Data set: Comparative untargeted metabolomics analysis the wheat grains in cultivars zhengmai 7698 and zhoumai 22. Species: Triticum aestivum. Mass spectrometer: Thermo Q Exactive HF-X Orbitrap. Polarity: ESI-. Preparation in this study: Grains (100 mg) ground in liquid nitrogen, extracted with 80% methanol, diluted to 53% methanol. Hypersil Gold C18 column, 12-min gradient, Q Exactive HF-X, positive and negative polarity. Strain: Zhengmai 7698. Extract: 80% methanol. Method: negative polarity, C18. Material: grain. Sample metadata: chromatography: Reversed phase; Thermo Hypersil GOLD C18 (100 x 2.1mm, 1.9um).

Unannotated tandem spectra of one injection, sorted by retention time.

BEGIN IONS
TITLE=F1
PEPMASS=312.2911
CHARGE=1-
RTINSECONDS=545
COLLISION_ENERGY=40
96.111 5
146.962 19
147.965 8
174.958 20
175.959 33
215.853 17
215.890 9
249.238 4
274.071 5
300.984 6
312.292 100
END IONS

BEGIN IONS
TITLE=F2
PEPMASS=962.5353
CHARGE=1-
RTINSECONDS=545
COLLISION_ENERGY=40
112.986 82
195.000 20
233.940 22
300.975 100
301.017 37
710.120 33
743.620 20
915.385 21
END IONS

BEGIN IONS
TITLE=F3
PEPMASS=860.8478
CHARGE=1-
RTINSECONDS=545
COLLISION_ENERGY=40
153.875 10
214.862 32
214.889 100
300.980 33
795.941 15
END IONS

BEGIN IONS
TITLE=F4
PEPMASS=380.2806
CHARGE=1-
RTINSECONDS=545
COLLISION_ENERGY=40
63.955 9
70.892 7
74.024 100
146.960 35
147.964 17
174.955 73
175.959 52
176.958 8
242.946 8
243.949 17
301.001 54
318.248 26
336.255 87
380.280 91
END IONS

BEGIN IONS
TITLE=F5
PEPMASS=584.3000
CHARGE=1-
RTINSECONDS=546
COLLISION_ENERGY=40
116.918 13
174.955 58
175.961 39
213.777 14
213.931 20
213.956 84
213.977 100
214.000 35
214.030 15
242.947 29
300.965 19
301.007 46
311.939 19
312.290 66
END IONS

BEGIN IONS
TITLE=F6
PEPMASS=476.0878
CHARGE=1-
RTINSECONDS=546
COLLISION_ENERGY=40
52.919 7
78.958 100
96.968 10
140.012 3
152.995 28
171.006 32
196.040 3
214.193 16
279.233 37
301.005 3
402.246 4
END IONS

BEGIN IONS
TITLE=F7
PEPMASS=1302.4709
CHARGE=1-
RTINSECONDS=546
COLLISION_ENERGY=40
152.993 22
168.076 31
300.951 73
301.010 100
301.081 23
301.128 25
660.388 31
680.558 25
713.944 35
714.153 26
714.214 26
1256.720 25
END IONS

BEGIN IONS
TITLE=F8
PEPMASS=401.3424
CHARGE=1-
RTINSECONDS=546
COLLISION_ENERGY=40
81.034 2
112.985 2
135.046 1
180.973 1
216.108 1
216.133 4
300.993 1
340.989 1
359.332 4
380.994 1
401.343 100
END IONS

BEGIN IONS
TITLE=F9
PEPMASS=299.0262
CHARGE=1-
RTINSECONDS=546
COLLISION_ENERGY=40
79.957 10
94.924 10
116.996 8
150.990 30
208.977 10
214.219 84
214.246 32
218.990 11
223.002 8
238.995 13
250.996 14
266.968 23
278.991 27
282.995 100
END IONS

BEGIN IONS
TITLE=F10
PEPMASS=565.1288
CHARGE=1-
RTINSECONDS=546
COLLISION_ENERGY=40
78.958 8
89.024 11
96.959 28
112.986 12
157.013 11
279.233 78
280.237 100
292.991 6
293.179 73
300.995 34
361.167 34
504.317 16
505.313 98
507.279 8
END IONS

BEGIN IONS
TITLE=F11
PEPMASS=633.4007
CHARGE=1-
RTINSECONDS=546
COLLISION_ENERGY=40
99.875 17
112.985 28
174.106 16
293.183 20
300.982 100
361.172 16
377.661 12
574.003 15
596.735 15
END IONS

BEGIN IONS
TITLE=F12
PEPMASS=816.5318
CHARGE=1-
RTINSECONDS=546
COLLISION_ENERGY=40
115.132 16
279.236 29
301.004 100
597.443 18
710.510 44
END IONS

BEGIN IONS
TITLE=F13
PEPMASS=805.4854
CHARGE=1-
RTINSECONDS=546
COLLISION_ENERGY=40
65.967 16
78.958 22
79.999 17
189.850 20
227.203 24
300.976 100
301.018 32
461.993 19
522.966 18
710.470 34
710.611 32
END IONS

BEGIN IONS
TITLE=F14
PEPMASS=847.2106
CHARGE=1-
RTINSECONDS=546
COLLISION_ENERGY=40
65.044 37
69.888 35
143.188 37
146.039 33
276.300 42
300.973 100
301.015 45
702.484 35
710.534 47
END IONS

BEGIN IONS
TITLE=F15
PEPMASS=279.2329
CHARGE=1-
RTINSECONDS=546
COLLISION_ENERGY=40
279.140 1
279.163 1
279.185 2
279.200 3
279.233 100
END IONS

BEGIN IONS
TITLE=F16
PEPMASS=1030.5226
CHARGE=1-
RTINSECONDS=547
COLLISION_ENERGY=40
83.996 16
100.879 15
112.986 62
175.797 16
300.989 100
402.772 18
531.757 18
END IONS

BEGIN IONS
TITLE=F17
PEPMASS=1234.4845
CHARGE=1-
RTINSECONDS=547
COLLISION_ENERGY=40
112.984 48
248.961 35
255.232 37
300.978 100
579.733 25
664.070 27
675.474 25
END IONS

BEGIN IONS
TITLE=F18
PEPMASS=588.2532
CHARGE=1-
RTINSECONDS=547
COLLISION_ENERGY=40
112.985 59
202.053 7
248.963 26
255.233 100
300.992 49
311.108 8
316.951 16
452.279 63
520.270 19
END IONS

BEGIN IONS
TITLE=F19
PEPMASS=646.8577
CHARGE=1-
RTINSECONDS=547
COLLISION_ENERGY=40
83.989 12
95.015 17
172.918 14
216.187 34
216.213 100
255.239 14
256.078 12
300.990 42
579.298 16
END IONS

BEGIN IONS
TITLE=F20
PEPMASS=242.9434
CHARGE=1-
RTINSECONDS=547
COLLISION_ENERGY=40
118.965 17
146.960 77
160.976 3
174.955 100
END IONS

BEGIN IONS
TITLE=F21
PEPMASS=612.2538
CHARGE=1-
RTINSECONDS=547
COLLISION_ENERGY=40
66.006 10
78.959 36
152.996 13
214.023 68
214.049 100
279.238 26
300.962 14
300.996 49
476.278 80
607.235 11
END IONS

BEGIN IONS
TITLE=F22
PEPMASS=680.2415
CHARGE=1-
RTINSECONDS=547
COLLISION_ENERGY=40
78.958 46
152.997 21
228.930 23
238.269 22
251.017 24
279.236 26
300.999 55
476.285 100
END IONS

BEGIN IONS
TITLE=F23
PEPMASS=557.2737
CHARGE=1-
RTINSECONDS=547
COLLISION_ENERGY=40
78.958 29
120.962 15
148.956 54
152.995 44
216.946 19
241.014 17
241.217 56
284.933 21
300.996 35
338.130 11
352.925 19
418.253 10
463.388 11
557.273 100
END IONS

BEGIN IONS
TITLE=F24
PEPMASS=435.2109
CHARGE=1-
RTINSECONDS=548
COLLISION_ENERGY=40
78.958 1
80.083 1
152.997 2
167.087 11
205.159 6
215.856 10
300.980 4
301.018 1
419.179 8
435.210 100
END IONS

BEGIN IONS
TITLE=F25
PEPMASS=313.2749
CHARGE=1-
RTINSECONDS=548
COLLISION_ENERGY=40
74.990 2
91.021 7
174.957 2
176.963 2
252.992 2
264.990 2
267.273 3
273.000 4
293.008 2
295.268 2
297.053 1
300.966 2
301.009 5
313.275 100
END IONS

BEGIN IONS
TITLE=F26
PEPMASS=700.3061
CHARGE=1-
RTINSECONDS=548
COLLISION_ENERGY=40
62.428 11
85.311 5
214.092 100
300.987 24
END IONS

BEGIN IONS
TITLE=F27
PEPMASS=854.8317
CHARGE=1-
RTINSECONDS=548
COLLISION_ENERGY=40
63.901 17
69.095 16
217.093 100
217.120 47
300.995 40
330.895 18
367.273 21
END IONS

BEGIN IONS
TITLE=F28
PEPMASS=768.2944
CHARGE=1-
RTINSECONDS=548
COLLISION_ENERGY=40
78.958 17
168.043 4
221.974 2
224.072 2
277.220 3
279.201 4
279.233 100
280.237 49
281.249 56
300.977 4
301.019 3
END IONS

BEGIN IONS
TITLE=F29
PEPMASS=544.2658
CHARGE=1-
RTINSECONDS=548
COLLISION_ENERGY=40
52.919 4
78.958 55
96.969 5
152.995 15
171.006 17
214.899 14
279.233 31
300.982 4
476.279 100
END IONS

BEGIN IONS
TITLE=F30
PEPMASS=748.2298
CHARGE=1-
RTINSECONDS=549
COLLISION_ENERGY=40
240.233 35
300.992 100
512.264 28
536.782 32
548.173 40
595.453 30
710.352 36
END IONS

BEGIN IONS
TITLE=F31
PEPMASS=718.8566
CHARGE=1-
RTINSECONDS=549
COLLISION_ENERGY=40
142.157 19
159.108 21
174.957 20
177.976 19
300.979 100
346.376 20
434.832 23
437.143 18
END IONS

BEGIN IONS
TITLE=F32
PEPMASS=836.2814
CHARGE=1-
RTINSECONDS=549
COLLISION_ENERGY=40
95.027 12
107.041 11
186.951 11
300.996 100
710.833 28
END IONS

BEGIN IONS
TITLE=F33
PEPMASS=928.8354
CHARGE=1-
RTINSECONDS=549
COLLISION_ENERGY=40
72.941 25
300.970 100
301.025 50
430.668 32
564.367 29
865.097 30
876.403 29
END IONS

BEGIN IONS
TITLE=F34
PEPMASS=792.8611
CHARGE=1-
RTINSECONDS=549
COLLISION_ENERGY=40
87.919 12
300.984 100
384.246 14
709.838 34
END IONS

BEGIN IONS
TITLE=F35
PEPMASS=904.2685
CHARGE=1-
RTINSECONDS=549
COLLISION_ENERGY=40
112.986 27
300.965 62
301.008 100
471.052 16
607.354 21
710.209 46
734.063 18
END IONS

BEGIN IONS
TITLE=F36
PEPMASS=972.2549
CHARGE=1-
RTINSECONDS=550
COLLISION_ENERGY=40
73.034 9
248.965 15
300.982 100
567.452 12
652.456 10
710.800 40
END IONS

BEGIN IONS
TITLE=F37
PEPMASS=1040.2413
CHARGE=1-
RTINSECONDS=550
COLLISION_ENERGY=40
112.986 6
213.773 12
213.798 100
300.984 27
584.984 7
END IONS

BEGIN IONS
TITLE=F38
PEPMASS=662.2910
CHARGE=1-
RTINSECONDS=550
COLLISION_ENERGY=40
57.037 16
92.993 18
300.990 100
563.434 21
END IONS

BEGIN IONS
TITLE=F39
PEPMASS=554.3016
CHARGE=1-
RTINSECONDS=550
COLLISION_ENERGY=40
137.868 9
279.233 73
300.962 21
301.004 59
483.452 10
504.310 100
END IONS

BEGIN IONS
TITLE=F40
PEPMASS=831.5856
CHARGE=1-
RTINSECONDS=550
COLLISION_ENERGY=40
158.935 6
207.833 5
213.825 100
228.255 6
262.842 6
300.995 26
355.233 6
531.861 5
701.866 5
746.504 6
END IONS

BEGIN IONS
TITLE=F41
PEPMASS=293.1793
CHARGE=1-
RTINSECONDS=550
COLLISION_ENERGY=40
89.023 2
96.959 69
293.179 100
END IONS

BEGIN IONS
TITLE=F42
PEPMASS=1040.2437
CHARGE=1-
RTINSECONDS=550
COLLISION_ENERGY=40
112.985 39
300.965 52
301.008 100
600.780 15
711.181 48
759.573 14
END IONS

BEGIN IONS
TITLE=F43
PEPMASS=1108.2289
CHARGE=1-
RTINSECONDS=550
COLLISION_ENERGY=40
112.985 100
248.961 56
301.005 89
354.049 51
END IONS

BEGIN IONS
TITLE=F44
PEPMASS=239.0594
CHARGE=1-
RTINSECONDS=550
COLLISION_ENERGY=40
74.990 4
91.021 7
102.956 41
112.986 4
149.011 2
178.994 3
190.995 4
199.002 3
206.999 2
213.750 4
213.775 20
218.989 3
222.992 3
223.028 100
END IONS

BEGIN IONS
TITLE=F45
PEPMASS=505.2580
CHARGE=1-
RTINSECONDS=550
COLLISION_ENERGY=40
78.958 21
152.995 3
168.042 4
224.069 8
225.072 3
242.080 3
279.233 41
280.236 100
END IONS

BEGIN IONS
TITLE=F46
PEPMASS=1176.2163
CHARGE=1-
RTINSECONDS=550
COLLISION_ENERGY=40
112.985 29
143.069 22
164.150 18
224.034 20
279.928 20
300.961 33
301.003 100
342.767 22
522.105 21
672.712 19
710.530 20
710.667 30
END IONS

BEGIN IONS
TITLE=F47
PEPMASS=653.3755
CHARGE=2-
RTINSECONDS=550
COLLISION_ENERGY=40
213.847 23
213.872 100
255.233 20
300.995 34
303.685 9
392.643 8
397.135 24
415.150 12
605.036 9
822.932 8
1201.377 8
1248.144 8
END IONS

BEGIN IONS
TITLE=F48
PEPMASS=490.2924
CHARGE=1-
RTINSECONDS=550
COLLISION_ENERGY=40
78.958 28
90.901 11
213.813 25
213.852 93
213.887 22
213.924 12
214.150 12
279.233 100
294.898 12
300.982 27
490.295 83
END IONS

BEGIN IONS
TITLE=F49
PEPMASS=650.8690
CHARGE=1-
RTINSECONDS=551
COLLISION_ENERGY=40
93.077 19
115.920 28
149.150 20
300.979 100
321.918 24
613.146 21
635.336 22
END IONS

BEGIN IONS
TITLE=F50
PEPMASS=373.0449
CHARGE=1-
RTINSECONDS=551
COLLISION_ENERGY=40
146.961 7
174.957 11
208.978 25
214.016 100
225.008 37
228.991 9
248.999 12
300.972 14
301.012 14
304.916 11
333.001 9
357.014 60
358.996 10
373.049 19
END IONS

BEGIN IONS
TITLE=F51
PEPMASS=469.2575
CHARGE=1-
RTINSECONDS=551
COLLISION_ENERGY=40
78.958 9
112.985 16
152.997 26
241.217 100
300.990 53
469.257 92
END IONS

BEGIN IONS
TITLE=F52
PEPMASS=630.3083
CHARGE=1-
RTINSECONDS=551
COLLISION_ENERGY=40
110.975 100
120.939 8
132.941 9
147.037 9
262.207 8
300.999 68
363.989 10
412.851 9
END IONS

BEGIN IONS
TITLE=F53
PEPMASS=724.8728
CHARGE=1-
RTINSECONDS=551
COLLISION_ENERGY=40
107.140 15
110.856 21
143.006 20
170.796 16
300.965 29
301.007 100
362.068 21
437.432 19
447.673 20
710.152 35
END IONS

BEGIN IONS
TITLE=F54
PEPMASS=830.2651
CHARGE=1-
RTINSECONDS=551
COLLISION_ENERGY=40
61.889 16
132.167 20
168.939 19
279.233 100
280.241 59
281.247 94
282.256 57
300.968 40
301.009 79
710.641 41
END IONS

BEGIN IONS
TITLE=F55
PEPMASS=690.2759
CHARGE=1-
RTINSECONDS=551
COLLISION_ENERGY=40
85.923 6
127.971 7
300.998 100
367.409 8
437.164 9
END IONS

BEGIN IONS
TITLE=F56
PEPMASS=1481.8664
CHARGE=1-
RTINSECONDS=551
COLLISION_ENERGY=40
112.984 18
151.182 8
202.057 9
214.969 100
300.969 10
301.002 16
747.963 9
END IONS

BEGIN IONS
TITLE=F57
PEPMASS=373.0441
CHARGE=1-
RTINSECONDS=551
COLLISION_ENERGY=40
53.069 6
91.022 10
150.988 6
174.957 11
208.976 33
225.007 48
228.992 12
248.999 7
282.999 7
301.002 28
304.918 10
353.004 8
357.015 100
358.998 10
END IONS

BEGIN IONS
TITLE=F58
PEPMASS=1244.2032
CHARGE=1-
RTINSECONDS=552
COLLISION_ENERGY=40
152.135 15
300.965 48
301.008 100
712.206 39
END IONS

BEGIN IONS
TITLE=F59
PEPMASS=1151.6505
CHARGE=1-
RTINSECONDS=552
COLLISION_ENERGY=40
112.984 100
166.941 8
279.236 15
300.964 24
301.007 67
394.343 7
504.316 12
580.960 9
666.810 9
713.106 26
END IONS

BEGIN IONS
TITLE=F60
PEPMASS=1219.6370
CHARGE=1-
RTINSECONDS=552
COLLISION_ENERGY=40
112.985 100
180.972 18
300.973 20
301.016 13
341.758 5
504.304 5
666.992 6
711.036 10
END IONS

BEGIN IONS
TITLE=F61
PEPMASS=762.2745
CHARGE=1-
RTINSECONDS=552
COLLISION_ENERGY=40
214.085 100
214.111 19
217.983 8
301.004 23
429.738 7
623.483 10
END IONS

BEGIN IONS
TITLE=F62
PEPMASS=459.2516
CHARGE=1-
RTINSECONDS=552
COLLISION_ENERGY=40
78.958 5
122.986 3
152.996 3
179.012 4
243.285 2
279.233 100
300.971 9
301.014 5
423.024 2
459.251 30
END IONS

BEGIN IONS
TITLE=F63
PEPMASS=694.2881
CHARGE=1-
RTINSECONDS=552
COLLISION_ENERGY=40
143.100 21
174.956 27
289.312 21
300.971 100
301.014 72
371.211 21
END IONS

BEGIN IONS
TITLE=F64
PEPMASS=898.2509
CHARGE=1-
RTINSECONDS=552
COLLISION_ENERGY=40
300.962 62
301.011 100
311.255 37
559.587 36
791.237 37
END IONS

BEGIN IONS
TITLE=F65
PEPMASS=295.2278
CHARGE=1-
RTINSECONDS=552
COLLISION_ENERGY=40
98.955 16
114.989 8
130.983 21
141.129 5
155.143 5
158.978 34
178.993 4
206.989 5
216.185 5
226.968 7
226.995 4
249.223 5
274.995 5
295.232 100
END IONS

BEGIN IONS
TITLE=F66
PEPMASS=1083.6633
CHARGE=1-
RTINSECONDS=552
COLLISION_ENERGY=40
78.958 9
116.882 7
279.233 83
300.967 34
301.011 46
499.584 8
504.308 100
564.340 9
714.131 22
END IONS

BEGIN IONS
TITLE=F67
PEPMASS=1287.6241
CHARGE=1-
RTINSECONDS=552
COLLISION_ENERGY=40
112.926 9
112.985 100
180.972 13
248.961 18
279.234 9
300.994 66
314.769 8
322.122 9
549.072 9
580.815 8
709.991 15
710.115 17
908.792 10
END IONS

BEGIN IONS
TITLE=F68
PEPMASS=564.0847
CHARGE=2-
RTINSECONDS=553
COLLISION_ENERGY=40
78.958 12
152.996 3
168.044 4
224.069 9
279.183 3
279.200 3
279.233 100
300.964 3
301.007 8
504.310 57
715.080 3
END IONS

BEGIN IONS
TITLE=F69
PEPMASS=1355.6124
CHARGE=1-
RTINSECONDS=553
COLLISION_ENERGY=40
112.984 46
180.973 9
248.961 27
300.989 100
316.949 9
328.088 8
341.223 7
716.237 26
716.375 11
928.459 8
1202.866 8
1303.891 8
END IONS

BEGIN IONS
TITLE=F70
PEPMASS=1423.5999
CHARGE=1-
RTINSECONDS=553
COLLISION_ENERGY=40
112.984 57
213.760 56
213.781 72
213.801 32
213.829 14
213.856 12
213.881 11
248.959 33
300.983 100
301.036 19
316.950 14
716.174 11
716.400 20
1110.051 11
END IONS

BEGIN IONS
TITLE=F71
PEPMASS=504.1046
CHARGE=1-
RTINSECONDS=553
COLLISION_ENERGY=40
78.958 12
168.042 3
224.069 9
242.080 2
279.233 100
300.987 5
END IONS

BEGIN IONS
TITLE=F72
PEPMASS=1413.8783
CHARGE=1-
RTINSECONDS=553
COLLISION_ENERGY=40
112.984 47
119.133 17
300.914 24
300.976 100
301.036 35
356.396 18
622.815 17
715.907 20
716.178 29
END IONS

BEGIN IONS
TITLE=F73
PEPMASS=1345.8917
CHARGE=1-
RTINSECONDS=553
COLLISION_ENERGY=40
130.140 5
176.082 5
214.805 17
214.831 50
242.144 6
279.233 100
300.999 19
504.310 59
564.340 7
766.538 56
END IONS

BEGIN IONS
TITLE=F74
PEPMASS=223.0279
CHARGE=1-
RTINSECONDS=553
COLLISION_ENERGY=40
74.990 9
93.000 2
149.009 8
182.990 1
202.993 1
206.997 4
223.028 100
END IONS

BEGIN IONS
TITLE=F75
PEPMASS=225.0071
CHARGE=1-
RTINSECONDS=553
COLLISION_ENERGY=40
74.990 14
76.987 3
78.959 5
89.024 4
93.001 4
128.996 3
149.011 3
150.990 4
151.008 4
204.992 8
205.011 2
208.955 4
208.976 98
225.009 100
END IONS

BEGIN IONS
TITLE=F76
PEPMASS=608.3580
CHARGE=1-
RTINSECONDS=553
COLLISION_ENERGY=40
89.023 69
214.969 100
279.235 8
300.985 26
504.316 11
END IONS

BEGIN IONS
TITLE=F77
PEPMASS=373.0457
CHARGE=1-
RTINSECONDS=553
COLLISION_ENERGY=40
74.990 5
91.022 6
150.989 6
208.976 31
225.008 58
228.992 5
266.965 6
282.997 5
300.986 19
332.999 4
340.986 5
357.014 100
358.999 13
373.051 39
END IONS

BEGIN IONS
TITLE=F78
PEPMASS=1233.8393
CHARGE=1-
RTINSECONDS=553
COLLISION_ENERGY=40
98.852 6
109.121 6
214.190 100
248.859 7
255.232 14
264.062 7
279.233 35
300.976 18
359.697 6
400.874 7
485.370 8
714.507 38
737.469 9
970.863 8
END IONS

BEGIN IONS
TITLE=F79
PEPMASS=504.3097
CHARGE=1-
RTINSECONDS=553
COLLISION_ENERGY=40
78.958 17
152.995 2
168.043 3
224.069 8
279.233 100
300.997 4
504.310 52
END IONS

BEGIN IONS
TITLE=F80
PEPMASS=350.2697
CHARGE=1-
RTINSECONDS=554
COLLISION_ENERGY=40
88.039 100
215.863 13
300.976 2
350.270 73
END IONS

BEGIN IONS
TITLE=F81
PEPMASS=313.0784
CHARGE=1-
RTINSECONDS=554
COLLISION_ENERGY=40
55.917 2
74.990 24
91.021 100
93.001 7
168.854 2
233.883 2
252.993 6
264.990 5
273.002 3
292.985 3
293.007 2
297.052 3
300.969 6
301.011 9
END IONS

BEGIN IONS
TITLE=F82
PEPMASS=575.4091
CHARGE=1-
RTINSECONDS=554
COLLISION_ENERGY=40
57.936 6
63.071 6
89.898 6
133.030 24
134.037 10
193.051 7
279.237 11
300.988 34
359.959 6
397.262 6
507.279 12
560.398 18
568.095 8
575.409 100
END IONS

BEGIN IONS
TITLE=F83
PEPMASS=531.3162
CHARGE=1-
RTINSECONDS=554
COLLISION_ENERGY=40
59.013 26
279.236 37
281.252 46
300.971 100
301.015 81
END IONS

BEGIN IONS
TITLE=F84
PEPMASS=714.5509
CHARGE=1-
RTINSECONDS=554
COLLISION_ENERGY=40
59.013 6
71.013 2
78.958 9
89.024 2
119.035 2
140.013 5
255.233 40
279.201 4
279.233 100
300.980 17
301.022 2
452.285 4
END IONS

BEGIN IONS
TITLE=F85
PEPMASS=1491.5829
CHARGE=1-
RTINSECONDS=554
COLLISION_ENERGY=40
112.984 73
248.960 26
300.977 100
301.019 60
711.378 48
969.189 26
END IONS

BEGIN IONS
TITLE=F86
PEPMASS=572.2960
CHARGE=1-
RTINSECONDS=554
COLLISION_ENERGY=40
78.958 21
168.044 6
215.027 4
215.051 43
224.072 10
279.233 100
300.977 7
504.310 97
572.300 8
END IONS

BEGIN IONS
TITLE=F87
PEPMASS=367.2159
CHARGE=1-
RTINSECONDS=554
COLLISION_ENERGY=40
79.957 4
95.952 2
96.959 39
122.976 2
149.114 1
216.156 13
246.987 2
287.000 2
299.264 4
300.978 3
301.014 2
326.989 3
346.998 2
367.216 100
END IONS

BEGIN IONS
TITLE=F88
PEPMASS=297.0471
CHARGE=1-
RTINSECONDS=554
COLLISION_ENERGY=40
149.009 63
160.977 7
213.749 14
213.771 29
213.791 20
213.816 6
216.143 18
216.178 9
228.991 8
256.985 6
264.985 27
276.994 13
281.020 9
297.048 100
END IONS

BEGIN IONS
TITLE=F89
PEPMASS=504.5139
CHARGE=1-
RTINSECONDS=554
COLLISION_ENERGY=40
78.958 13
152.995 2
168.042 3
224.069 8
279.233 100
END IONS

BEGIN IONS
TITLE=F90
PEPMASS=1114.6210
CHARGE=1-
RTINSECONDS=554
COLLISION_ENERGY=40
99.063 18
139.041 18
145.008 18
279.237 25
300.976 100
301.037 30
301.091 18
342.424 23
411.700 18
595.296 28
602.330 21
711.782 25
1016.537 23
END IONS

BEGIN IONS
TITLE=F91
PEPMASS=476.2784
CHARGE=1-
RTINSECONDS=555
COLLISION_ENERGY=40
52.919 4
52.922 2
77.968 1
78.958 73
96.969 9
101.958 1
152.995 18
171.006 20
196.039 2
279.233 33
300.975 6
301.018 2
476.279 100
END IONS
